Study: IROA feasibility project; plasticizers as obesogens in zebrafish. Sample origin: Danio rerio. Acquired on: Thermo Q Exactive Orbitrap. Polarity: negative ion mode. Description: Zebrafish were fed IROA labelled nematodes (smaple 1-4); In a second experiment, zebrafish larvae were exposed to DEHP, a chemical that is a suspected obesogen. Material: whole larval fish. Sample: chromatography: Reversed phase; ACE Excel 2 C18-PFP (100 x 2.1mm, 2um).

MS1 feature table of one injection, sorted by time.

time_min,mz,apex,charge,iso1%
1.21,148.980,3.0e4,-,-
1.21,242.114,2.7e4,-,-
1.21,400.219,2.6e4,-,-
1.21,198.021,2.5e4,-,-
1.21,208.983,2.4e4,-,-
1.21,330.996,2.4e4,-,-
1.21,100.988,6.5e4,-,-
1.21,174.002,3.9e4,-,-
1.21,390.163,3.5e4,-,-
1.21,149.009,3.4e4,-,-
1.22,119.035,1.3e5,-,-
1.22,298.916,3.9e4,-,-
1.22,146.009,3.0e4,-,-
1.23,145.014,4.4e4,-,-
1.23,100.988,6.6e4,-,-
1.24,89.075,1.1e5,-,-
1.24,98.024,3.1e4,-,-
1.24,113.035,2.3e4,-,-
1.24,141.030,2.1e4,-,-
1.25,112.004,3.4e4,-,-
1.25,187.108,5.9e4,-,-
1.25,211.981,3.1e4,-,-
1.26,100.988,6.6e4,-,-
1.26,185.009,4.3e4,-,-
1.26,217.035,4.0e4,-,-
1.26,189.999,2.1e4,-,-
1.26,325.040,4.9e4,-,-
1.27,127.015,2.0e4,-,-
1.27,130.014,9.8e4,-,-
1.27,99.019,2.5e4,-,-
1.27,234.096,2.0e4,-,-
1.27,242.114,3.1e4,-,-
1.28,138.031,2.4e4,-,-
1.28,115.999,3.4e4,-,-
1.28,208.917,2.8e4,-,-
1.28,271.141,2.0e4,-,-
1.29,231.099,2.7e4,-,-
1.29,192.033,2.4e4,-,-
1.29,129.030,2.3e4,-,-
1.30,306.050,9.0e4,1,18
1.31,92.025,2.7e4,-,-
1.31,396.045,2.6e4,-,-
1.31,162.903,2.5e4,-,-
1.32,175.959,5.2e4,-,-
1.32,201.099,2.4e4,-,-
1.33,89.075,1.6e5,-,-
1.33,88.899,1.4e5,-,-
1.33,184.970,2.4e4,-,-
1.33,136.932,2.2e4,-,-
1.34,240.928,9.0e4,-,-
1.34,88.965,1.5e5,-,-
1.35,100.988,6.0e4,-,-
1.35,322.898,4.7e4,-,-
1.35,246.944,3.1e4,-,-
1.35,78.958,2.4e4,-,-
1.36,111.020,8.7e4,-,-
1.36,118.992,2.6e4,-,-
1.36,242.943,1.3e5,-,-
1.37,156.962,2.5e4,-,-
1.38,89.075,1.3e5,-,-
1.38,88.901,9.9e4,-,-
1.39,126.936,1.3e5,-,-
1.40,128.933,8.7e4,-,-
1.40,100.988,7.3e4,-,-
1.40,82.945,2.5e4,-,-
1.40,322.044,2.6e4,-,-
1.40,89.011,1.2e5,-,-
1.41,242.028,2.9e4,-,-
1.41,226.928,2.1e4,-,-
1.42,286.018,4.3e4,-,-
1.42,130.051,3.4e4,-,-
1.42,89.075,1.4e5,-,-
1.42,219.893,2.2e4,-,-
1.44,100.985,2.6e4,-,-
1.44,331.060,2.3e4,-,-
1.44,198.894,2.5e4,-,-
1.45,134.047,4.3e4,-,-
1.46,210.972,2.3e4,-,-
1.46,530.879,2.2e4,-,-
1.46,196.047,6.4e4,-,-
1.46,114.984,2.2e4,-,-
1.46,152.058,2.1e4,-,-
1.46,218.029,7.5e4,-,-
1.46,186.018,2.7e4,-,-
1.46,151.039,2.3e4,-,-
1.47,280.000,2.7e4,-,-
1.47,340.938,2.1e4,-,-
1.48,149.034,4.5e4,-,-
1.48,176.961,3.4e4,-,-
1.48,150.962,3.2e4,-,-
1.48,238.877,2.8e4,-,-
1.49,89.075,1.7e5,-,-
1.49,222.936,2.7e4,-,-
1.49,157.979,2.1e4,-,-
1.49,88.899,1.4e5,-,-
1.50,147.030,2.4e4,-,-
1.51,256.955,3.9e4,-,-
1.51,248.960,3.5e4,-,-
1.51,352.931,2.1e4,-,-
1.52,304.914,4.0e4,-,-
1.52,178.948,3.7e4,-,-
1.52,112.989,2.2e4,-,-
1.53,144.923,2.7e4,-,-
1.53,100.988,6.6e4,-,-
1.54,306.076,5.8e4,-,-
1.54,346.056,3.3e4,-,-
1.55,166.924,3.2e4,-,-
1.56,144.975,2.6e4,-,-
1.57,89.075,1.0e5,-,-
1.57,88.901,5.8e4,-,-
1.57,202.970,3.6e4,-,-
1.58,123.056,6.3e4,-,-
1.58,100.988,7.1e4,-,-
1.58,167.046,2.8e4,-,-
1.59,331.060,3.3e4,-,-
1.59,242.078,1.4e5,-,-
1.60,288.083,8.3e4,1,18
1.60,160.842,2.1e4,-,-
1.61,162.839,2.1e4,-,-
1.61,111.973,3.0e4,-,-
1.62,240.910,5.5e4,-,-
1.63,424.921,4.0e4,-,-
1.63,172.970,3.5e4,-,-
1.63,89.075,1.5e5,-,-
1.63,88.899,1.2e5,-,-
1.63,115.004,4.8e4,-,-
1.64,328.907,2.9e4,-,-
1.64,170.941,4.1e4,-,-
1.64,115.015,2.5e4,-,-
1.64,174.041,2.3e4,-,-
1.65,418.904,9.8e4,-,-
1.65,374.911,2.1e4,-,-
1.66,89.011,1.1e5,-,-
1.66,307.928,5.4e4,-,-
1.66,322.044,4.6e4,-,-
1.66,116.035,4.6e4,-,-
1.67,268.953,3.0e4,-,-
1.67,310.931,2.3e4,-,-
1.68,100.988,6.9e4,-,-
1.68,198.894,2.3e4,-,-
1.68,120.002,2.1e4,-,-
1.69,89.077,5.8e4,-,-
1.70,284.918,4.3e4,-,-
1.71,104.953,3.0e4,-,-
1.71,344.879,2.1e4,-,-
1.71,78.958,2.7e4,-,-
1.72,219.893,2.3e4,-,-
1.72,100.988,7.3e4,-,-
1.73,112.989,2.0e4,-,-
1.74,89.075,1.6e5,-,-
1.74,437.036,4.8e4,-,-
1.74,138.965,4.2e4,-,-
1.74,224.963,3.5e4,-,-
1.74,88.899,1.5e5,-,-
1.74,369.022,3.0e4,-,-
1.74,459.016,2.4e4,-,-
1.75,100.988,6.8e4,-,-
1.76,87.045,5.0e4,-,-
1.76,131.035,3.4e4,-,-
1.76,240.012,3.8e4,-,-
1.77,165.005,1.1e5,-,-
1.77,196.022,7.4e4,-,-
1.77,257.993,2.4e4,-,-
1.78,298.916,4.0e4,-,-
1.78,242.114,4.0e4,-,-
1.79,296.979,1.2e5,-,-
1.79,88.901,9.4e4,-,-
1.79,224.979,3.9e4,-,-
1.79,167.245,2.2e4,-,-
1.79,168.018,1.3e5,-,-
1.79,189.003,7.7e4,-,-
1.79,384.958,7.1e4,-,-
1.79,100.988,6.7e4,-,-
1.79,357.032,6.0e4,-,-
1.79,229.021,5.7e4,-,-
1.80,124.015,3.4e4,-,-
1.80,221.941,3.3e4,-,-
1.80,364.965,2.6e4,-,-
1.80,340.968,5.4e4,-,-
1.80,303.021,4.3e4,-,-
1.80,148.954,4.2e4,-,-
1.80,390.975,3.2e4,-,-
1.80,226.928,2.2e4,-,-
1.81,285.011,9.2e4,-,-
1.81,268.033,3.4e4,-,-
1.81,167.245,2.7e4,-,-
1.81,362.050,7.3e4,-,-
1.82,88.901,1.0e5,-,-
1.82,387.051,6.4e4,-,-
1.82,88.899,1.4e5,-,-
1.82,323.028,1.1e5,1,9
1.82,365.067,8.5e4,-,-
1.83,196.748,7.8e4,-,-
1.83,197.327,1.1e5,-,-
1.83,359.169,4.4e4,-,-
1.83,316.998,2.1e4,-,-
1.84,311.021,3.1e4,-,-
1.84,449.164,2.9e4,-,-
1.84,112.004,2.3e4,-,-
1.84,88.965,1.6e5,-,-
